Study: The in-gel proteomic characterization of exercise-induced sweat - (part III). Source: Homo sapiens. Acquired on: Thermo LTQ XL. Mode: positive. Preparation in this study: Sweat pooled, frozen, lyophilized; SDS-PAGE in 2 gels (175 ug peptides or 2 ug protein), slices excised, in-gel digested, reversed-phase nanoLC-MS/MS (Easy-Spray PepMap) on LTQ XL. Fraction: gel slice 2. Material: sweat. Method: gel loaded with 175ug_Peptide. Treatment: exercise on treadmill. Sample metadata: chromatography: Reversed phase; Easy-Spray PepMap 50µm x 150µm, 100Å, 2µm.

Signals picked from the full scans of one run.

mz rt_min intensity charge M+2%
486.859 7.85 6.9e3 - -
403.857 7.85 6.8e3 - -
496.869 7.85 6.6e3 - -
377.883 7.85 6.6e3 - -
398.803 7.85 6.5e3 - -
408.812 7.85 4.9e3 - -
360.856 7.85 4.8e3 - -
413.768 7.85 3.2e3 - -
511.735 7.85 3.2e3 - -
420.785 7.85 3.0e3 - -
414.861 7.85 2.9e3 - -
404.820 7.85 2.9e3 - -
435.750 7.85 2.8e3 - -
357.877 7.85 2.6e3 - -
621.774 7.85 2.4e3 - -
366.777 7.85 1.8e3 - -
360.810 7.85 1.7e3 - -
366.797 7.85 1.7e3 - -
402.856 7.85 1.7e3 - -
369.804 7.85 1.5e3 - -
389.806 7.85 1.5e3 - -
424.838 7.86 1.4e3 - -
406.796 7.86 1.3e3 - -
350.922 7.86 1.3e3 - -
617.825 7.86 1.2e3 - -
413.926 7.86 1.1e3 - -
402.983 7.86 1.0e3 - -
436.811 7.92 1.7e3 - -
411.788 7.92 1.4e3 - -
586.793 7.92 1.0e3 - -
430.089 7.92 9.3e2 - -
440.864 7.94 1.8e3 - -
372.904 7.94 1.5e3 - -
744.728 7.98 9.3e2 - -
712.761 7.98 7.7e2 - -
578.823 8.00 6.5e2 - -
446.826 8.02 2.1e3 - -
460.953 8.02 1.2e3 - -
416.037 8.02 1.0e3 - -
436.871 8.07 1.4e3 - -
381.935 8.07 1.2e3 - -
696.787 8.07 1.0e3 - -
470.829 8.07 6.9e2 - -
475.005 8.10 1.4e3 - -
354.930 8.10 9.8e2 - -
585.913 8.10 8.4e2 - -
539.799 8.10 5.9e2 - -
590.810 8.10 4.8e2 - -
524.902 8.13 1.2e3 - -
503.108 8.29 1.3e3 - -
732.753 8.29 7.3e2 - -
390.873 8.29 6.4e2 - -
454.852 8.29 5.0e2 - -
596.865 8.29 3.9e2 - -
430.873 8.42 7.9e2 - -
600.848 8.42 7.6e2 - -
460.870 8.42 6.8e2 - -
600.866 8.42 5.6e2 - -
487.877 8.42 3.5e2 - -
399.875 8.56 2.2e3 - -
472.904 8.56 1.7e3 - -
968.799 8.56 1.1e3 - -
500.814 8.56 8.0e2 - -
609.812 8.56 7.8e2 - -
729.788 8.56 7.4e2 - -
623.792 8.56 7.2e2 - -
612.817 8.56 6.4e2 - -
465.842 8.56 6.3e2 - -
598.870 8.56 6.3e2 - -
642.812 8.56 5.7e2 - -
577.899 8.56 5.1e2 - -
408.920 8.56 4.9e2 - -
426.952 8.56 4.9e2 - -
517.817 8.56 4.4e2 - -
738.771 8.71 3.3e3 - -
547.844 8.71 1.6e3 - -
825.805 8.71 1.0e3 - -
358.877 8.71 9.3e2 - -
360.907 8.71 8.9e2 - -
713.793 8.71 7.0e2 - -
621.805 8.71 6.8e2 - -
613.874 8.71 6.0e2 - -
369.860 8.71 5.6e2 - -
905.747 8.71 5.2e2 - -
354.884 8.85 2.3e3 - -
381.866 8.85 1.6e3 - -
723.806 8.85 1.6e3 - -
575.796 8.85 1.1e3 - -
446.888 8.85 1.0e3 - -
564.864 8.85 9.4e2 - -
478.880 8.85 8.8e2 - -
697.851 8.85 8.3e2 - -
618.831 8.85 7.7e2 - -
671.826 8.85 6.8e2 - -
607.780 8.85 6.5e2 - -
760.763 8.85 5.6e2 - -
717.806 8.85 5.6e2 - -
577.849 8.85 5.4e2 - -
691.835 8.85 5.0e2 - -
691.813 8.85 5.0e2 - -
373.082 8.85 4.1e2 - -
457.873 8.98 4.2e3 - -
826.807 8.98 3.6e3 - -
434.907 8.98 3.1e3 - -
714.811 8.98 3.0e3 - -
416.902 8.98 2.8e3 - -
832.824 8.98 2.8e3 1 -
566.890 8.98 2.4e3 - -
373.884 8.98 1.6e3 - -
469.867 8.98 1.5e3 - -
368.876 8.98 1.5e3 - -
584.853 8.98 1.2e3 - -
861.780 8.98 1.0e3 - -
860.787 8.98 9.5e2 - -
745.789 8.98 9.1e2 - -
1098.758 8.98 8.9e2 - -
635.837 8.98 8.9e2 - -
452.864 8.98 8.7e2 - -
551.860 8.98 8.0e2 - -
530.838 8.98 7.2e2 - -
573.803 8.98 7.0e2 - -
446.868 8.98 6.8e2 - -
571.883 8.98 6.7e2 - -
468.912 8.98 6.3e2 - -
639.819 8.98 6.3e2 - -
647.794 8.98 5.4e2 - -
788.742 8.98 5.1e2 - -
603.827 8.98 4.9e2 - -
726.800 8.98 4.3e2 - -
766.806 8.98 3.9e2 - -
553.855 9.09 7.6e3 - -
720.828 9.09 1.1e3 - -
350.886 9.09 1.1e3 - -
727.783 9.09 1.1e3 - -
838.840 9.09 9.6e2 - -
394.865 9.09 8.5e2 - -
767.791 9.09 8.4e2 - -
787.749 9.09 8.1e2 - -
846.795 9.09 7.2e2 - -
469.890 9.09 7.0e2 - -
629.762 9.09 6.6e2 - -
722.776 9.09 5.2e2 - -
403.964 9.09 4.8e2 - -
493.871 9.09 4.8e2 - -
487.824 9.18 2.7e3 - -
582.876 9.18 1.2e3 - -
417.886 9.18 1.2e3 - -
491.848 9.18 9.7e2 - -
866.780 9.18 8.1e2 - -
1010.722 9.18 7.4e2 1 -
529.833 9.18 7.3e2 - -
582.802 9.18 7.2e2 - -
705.742 9.18 6.8e2 - -
755.746 9.18 6.6e2 - -
610.748 9.18 5.8e2 - -
616.819 9.18 5.7e2 - -
760.787 9.18 5.4e2 - -
586.803 9.18 4.2e2 - -
725.819 9.18 3.6e2 - -
611.812 9.30 1.1e3 - -
488.871 9.30 7.6e2 - -
725.804 9.30 7.6e2 - -
447.882 9.30 7.3e2 - -
456.847 9.30 7.2e2 - -
533.855 9.30 7.1e2 - -
437.889 9.30 4.7e2 - -
843.769 9.36 1.3e3 - -
513.813 9.36 1.2e3 - -
587.831 9.36 1.0e3 - -
611.836 9.36 8.6e2 - -
429.951 9.36 8.0e2 - -
475.379 9.36 7.6e2 - -
783.763 9.36 5.7e2 - -
454.850 9.36 5.7e2 - -
757.780 9.36 5.1e2 - -
759.766 9.36 4.6e2 - -
669.785 9.45 7.9e2 - -
354.078 9.45 7.7e2 - -
586.858 9.45 6.4e2 - -
807.799 9.45 6.3e2 - -
555.860 9.45 5.9e2 - -
485.863 9.45 5.1e2 - -
570.818 9.45 4.9e2 - -
568.886 9.45 4.7e2 - -
708.794 9.45 4.6e2 - -
369.123 9.52 7.3e2 - -
495.808 9.52 6.1e2 - -
841.778 9.52 6.1e2 - -
492.863 9.52 6.1e2 - -
382.880 9.52 5.0e2 - -
534.971 9.52 5.0e2 - -
749.811 9.52 4.9e2 - -
829.783 9.67 6.8e2 - -
696.787 9.67 6.2e2 - -
712.772 9.67 6.1e2 - -
850.787 9.79 1.5e3 - -
810.522 9.79 7.2e2 - -
399.007 9.79 6.9e2 - -
375.890 9.79 6.1e2 - -
881.764 9.92 1.3e3 - -
